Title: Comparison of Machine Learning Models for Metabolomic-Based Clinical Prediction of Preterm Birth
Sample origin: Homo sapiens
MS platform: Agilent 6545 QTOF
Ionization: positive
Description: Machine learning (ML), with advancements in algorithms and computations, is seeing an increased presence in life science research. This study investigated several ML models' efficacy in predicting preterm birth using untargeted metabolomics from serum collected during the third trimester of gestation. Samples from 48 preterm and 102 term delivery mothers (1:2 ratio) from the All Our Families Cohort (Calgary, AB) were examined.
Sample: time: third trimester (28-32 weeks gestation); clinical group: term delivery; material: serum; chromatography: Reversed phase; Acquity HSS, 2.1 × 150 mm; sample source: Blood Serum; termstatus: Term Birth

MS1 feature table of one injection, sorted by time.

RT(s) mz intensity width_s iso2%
561 549.341 1.6e3 13 -
561 261.182 5.8e2 9 -
562 269.135 8.0e2 4 -
562 365.171 1.2e3 4 -
563 366.229 9.9e2 9 -
563 336.164 7.4e2 4 -
563 527.328 2.3e3 12 -
564 170.096 9.6e2 3 -
564 231.158 7.1e2 3 -
564 524.850 6.6e2 13 -
564 527.830 1.2e3 13 -
565 511.286 1.1e3 5 -
565 197.594 8.3e2 4 -
565 353.228 1.2e3 5 -
565 265.213 6.2e2 4 -
565 229.099 6.4e2 5 -
566 439.264 1.6e3 3 -
566 360.147 1.5e3 4 -
566 303.155 9.8e2 5 -
566 175.112 6.5e2 3 -
566 343.187 6.1e2 4 -
566 291.156 1.8e3 4 -
566 234.185 1.3e3 4 -
566 315.682 1.3e3 3 -
566 157.575 1.0e3 5 -
566 421.117 9.6e2 4 -
566 635.334 8.2e2 3 -
566 419.146 8.0e2 2 42
566 502.838 6.9e2 13 -
566 259.168 4.0e3 4 -
566 401.174 3.6e3 4 -
566 220.133 3.0e3 3 -
566 551.383 2.8e3 3 -
566 217.158 2.4e3 3 -
566 418.164 1.7e3 4 -
566 453.275 1.6e3 3 -
566 228.101 1.5e3 4 -
566 258.080 1.3e3 5 -
566 231.174 1.0e3 3 -
566 57.069 9.4e2 6 -
566 248.200 7.7e2 4 -
566 299.106 7.1e2 4 -
567 573.364 2.3e3 3 -
567 178.088 1.8e3 5 -
567 329.207 1.3e3 6 -
567 211.126 7.6e2 3 -
567 419.149 7.0e2 4 48
567 227.101 6.5e2 5 -
567 367.208 2.9e3 3 -
567 391.186 2.9e3 3 -
567 434.150 1.0e3 3 -
567 393.122 5.5e2 3 -
567 505.315 2.9e3 14 -
567 485.145 1.9e3 3 -
567 660.487 6.1e2 12 -
568 305.208 2.4e3 15 -
568 325.176 9.5e2 5 -
568 478.291 1.1e3 4 -
569 505.817 1.7e3 13 -
569 337.104 2.3e3 3 -
569 333.166 6.7e2 5 -
569 327.191 5.5e2 12 -
569 387.270 6.9e2 6 -
570 643.301 5.4e2 3 -
570 483.302 3.6e3 12 -
570 585.269 7.3e2 4 -
571 359.218 4.0e3 4 -
571 372.109 1.2e3 4 -
571 227.200 5.7e2 5 -
571 312.153 5.2e2 3 -
571 317.171 1.4e3 4 -
571 310.156 1.3e3 4 -
571 215.582 1.3e3 4 -
571 502.291 7.6e2 4 -
571 715.238 3.1e3 3 46
571 713.240 2.2e3 3 -
571 319.224 1.1e3 18 -
571 480.824 9.4e2 13 -
571 350.127 8.8e2 4 -
571 409.140 8.1e2 4 -
571 177.080 6.8e2 3 -
571 472.311 6.6e2 13 -
571 433.218 5.5e2 4 -
571 239.127 5.4e2 4 -
572 321.238 5.3e2 20 -
572 604.290 5.3e2 4 -
573 288.632 9.0e2 3 -
573 616.461 6.4e2 12 -
573 478.319 7.6e2 4 -
573 260.638 7.2e2 6 -
573 644.401 6.4e2 12 -
574 280.149 2.0e3 5 -
574 504.304 9.5e2 6 -
574 200.201 7.6e2 4 -
574 459.313 6.1e2 10 -
574 482.322 2.3e3 5 -
574 622.419 1.9e3 10 -
574 209.153 1.0e3 3 -
574 462.292 7.9e2 11 -
574 450.298 6.7e2 11 -
574 568.337 5.4e2 4 -
575 622.389 9.1e2 13 -
575 566.320 1.7e3 6 -
575 458.811 1.2e3 10 -
576 291.646 1.4e3 5 -
576 373.196 9.5e2 5 -
576 347.160 1.0e3 4 -
576 377.191 7.0e2 5 -
577 157.083 9.5e2 117 -
577 168.578 1.2e3 3 -
577 189.091 6.8e2 4 -
577 622.890 6.0e2 14 -
578 279.155 2.1e3 5 -
578 481.276 9.3e2 3 -
578 313.096 9.2e2 4 -
578 331.186 5.4e2 4 -
578 547.283 6.5e2 3 -
578 677.443 6.2e2 8 -
578 252.126 5.6e2 4 -
578 359.218 1.7e3 3 -
578 311.126 8.2e2 4 -
578 285.101 6.9e2 4 -
578 485.309 5.8e2 6 -
579 500.273 3.3e3 3 -
579 363.177 1.9e3 3 -
579 600.375 1.3e3 13 -
579 335.218 1.1e3 5 -
579 367.208 9.7e2 2 -
579 548.274 8.1e2 4 -
579 250.179 7.4e2 9 -
579 291.231 3.9e3 3 -
579 258.623 2.1e3 4 -
579 235.168 1.0e3 4 -
579 448.289 6.0e2 3 -
579 282.623 5.7e2 4 -
579 339.249 5.3e2 4 -
579 179.106 2.5e3 3 -
579 605.385 1.0e3 6 -
579 572.434 7.4e2 9 -
580 436.798 1.0e3 11 -
580 123.044 9.8e2 3 -
580 578.363 1.9e3 12 -
580 267.174 5.7e2 6 -
580 347.218 1.5e3 4 -
580 270.623 1.4e3 3 -
581 524.273 1.5e3 3 -
581 428.285 6.3e2 11 -
581 271.135 6.2e2 6 -
581 293.150 1.0e3 2 -
581 140.068 2.5e3 2 -
582 627.297 3.5e3 6 -
582 303.646 8.0e2 5 -
582 642.245 5.2e2 7 -
582 289.631 1.5e3 6 -
583 200.201 2.5e3 4 -
583 604.290 1.7e3 6 -
583 289.134 1.4e3 6 -
583 548.298 1.3e3 4 -
583 855.562 1.2e3 11 -
583 546.795 1.0e3 4 -
583 844.474 7.1e2 4 -
583 801.986 3.7e3 3 -
583 287.632 1.6e3 6 -
583 798.978 1.5e3 3 -
583 558.292 1.1e3 5 -
583 621.280 1.1e3 6 -
583 578.864 1.0e3 13 -
583 550.301 9.0e2 5 -
583 271.657 8.9e2 6 -
583 628.299 8.9e2 7 -
583 619.255 8.5e2 6 -
583 281.643 6.2e2 7 -
583 564.303 6.0e2 5 -
583 325.670 5.3e2 7 -
583 290.132 5.2e2 6 -
584 288.633 4.1e3 5 -
584 287.130 1.6e3 6 -
584 559.295 6.5e2 5 -
584 810.977 6.0e2 4 -
584 811.537 2.2e3 9 -
584 560.296 6.5e2 5 -
584 562.299 5.7e2 4 -
584 551.312 2.8e3 4 -
584 813.986 1.5e3 3 -
584 563.311 7.5e2 5 -
585 972.576 1.0e3 3 -
585 299.218 8.9e2 6 -
585 305.135 6.0e2 5 -
585 265.142 5.7e2 4 -
585 300.633 7.3e2 5 -
586 651.297 6.0e2 4 -
586 417.263 4.0e3 15 -
587 236.221 6.3e2 4 -
587 219.195 1.7e3 3 -
587 140.068 2.0e3 5 -
588 307.166 2.0e3 4 -
588 291.192 1.2e3 5 -
588 339.191 9.6e2 4 -
588 233.192 5.6e2 5 -
588 556.349 2.4e3 14 -
